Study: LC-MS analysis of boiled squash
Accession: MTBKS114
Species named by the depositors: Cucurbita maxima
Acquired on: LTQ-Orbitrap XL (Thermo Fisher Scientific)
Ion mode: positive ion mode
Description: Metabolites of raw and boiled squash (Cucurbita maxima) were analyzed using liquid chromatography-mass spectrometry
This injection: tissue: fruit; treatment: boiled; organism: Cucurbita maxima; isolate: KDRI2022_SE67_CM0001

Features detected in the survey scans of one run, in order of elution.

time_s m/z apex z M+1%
1731 102.128 1.5e6 - -
1743 102.128 2.1e6 - -
1765 102.128 1.3e6 - -
1784 102.128 1.8e6 - -
1802 102.128 9.8e5 - -
1818 102.128 1.1e6 - -
1823 102.128 9.7e5 - -
1828 102.128 9.7e5 - -
1832 102.128 9.3e5 - -
1843 102.128 1.0e6 - -
1860 102.128 9.1e5 - -
1875 102.128 9.6e5 - -
1896 102.128 8.0e5 - -
1919 102.128 6.5e5 - -
1927 102.128 6.6e5 - -
1939 102.128 6.1e5 - -
1944 102.128 6.4e5 - -
1960 144.982 6.5e5 - -
1961 814.988 7.9e5 - -
2000 144.982 6.5e5 - -
2015 316.284 4.3e6 1 18
2017 816.985 7.7e5 - -
2017 144.982 6.7e5 - -
2033 1146.754 1.2e6 1 71
2042 230.248 1.7e6 1 15
2069 269.080 8.0e7 1 17
2069 291.063 2.7e6 1 16
2069 559.136 2.3e6 1 36
2069 314.139 1.5e6 1 20
2069 537.154 1.2e6 1 34
2069 877.354 1.0e6 1 47
2086 318.300 1.8e6 1 20
2092 144.982 6.7e5 - -
2109 814.988 7.2e5 - -
2109 144.982 6.7e5 - -
2131 1146.754 1.2e6 1 70
2131 816.985 7.2e5 - -
2132 144.982 7.9e5 - -
2162 144.982 7.2e5 - -
2172 144.982 7.3e5 - -
2199 432.238 3.5e6 1 26
2199 409.162 6.5e5 1 22
2200 294.264 1.1e7 1 16
2202 249.206 3.2e6 1 14
2217 144.982 7.0e5 - -
2238 144.982 7.3e5 - -
2275 476.277 1.3e6 1 25
2285 144.982 8.2e5 - -
2319 144.982 7.7e5 - -
2335 144.982 8.8e5 - -
2355 518.324 1.3e6 1 29
2366 144.982 8.7e5 - -
2379 478.293 8.3e5 1 26
2396 144.982 9.0e5 - -
2410 144.982 8.2e5 - -
2421 478.293 2.6e6 1 25
2454 599.409 1.6e6 1 45
2460 144.982 1.1e6 - -
2487 520.340 8.9e5 1 28
2494 454.293 6.3e5 1 19
2500 540.612 1.1e6 1 13
2513 144.982 9.9e5 - -
2518 144.982 9.6e5 - -
2539 520.340 2.1e6 1 27
2548 454.293 4.5e6 1 22
2566 583.414 5.8e6 1 44
2566 144.982 9.9e5 - -
2573 540.946 9.7e5 1 4
2581 144.982 1.1e6 - -
2597 144.982 1.1e6 - -
2600 144.982 9.4e5 - -
2618 144.982 1.0e6 - -
2623 144.982 1.2e6 - -
2623 480.308 7.4e5 1 26
2627 613.483 2.8e6 1 41
2629 959.570 2.0e6 1 55
2635 954.615 3.2e6 1 56
2635 144.982 1.1e6 - -
2654 144.982 1.1e6 - -
2675 144.982 1.3e6 - -
2699 144.982 1.2e6 - -
2707 144.982 7.9e5 - -
2715 1101.658 9.8e5 - -
2716 1118.684 3.2e6 1 67
2718 615.498 3.0e6 1 43
2728 1123.640 2.5e6 1 65
2729 144.982 1.2e6 - -
2746 144.982 1.3e6 - -
2746 316.285 8.2e5 1 20
2751 496.340 2.1e6 1 25
2768 144.982 1.3e6 - -
2788 146.980 6.8e5 - -
2797 144.982 1.5e6 - -
2797 146.980 6.6e5 - -
2808 144.982 1.3e6 - -
2825 144.982 1.4e6 - -
2829 146.980 6.8e5 - -
2832 144.982 1.5e6 - -
2855 144.982 1.5e6 - -
2863 601.425 2.3e6 1 44
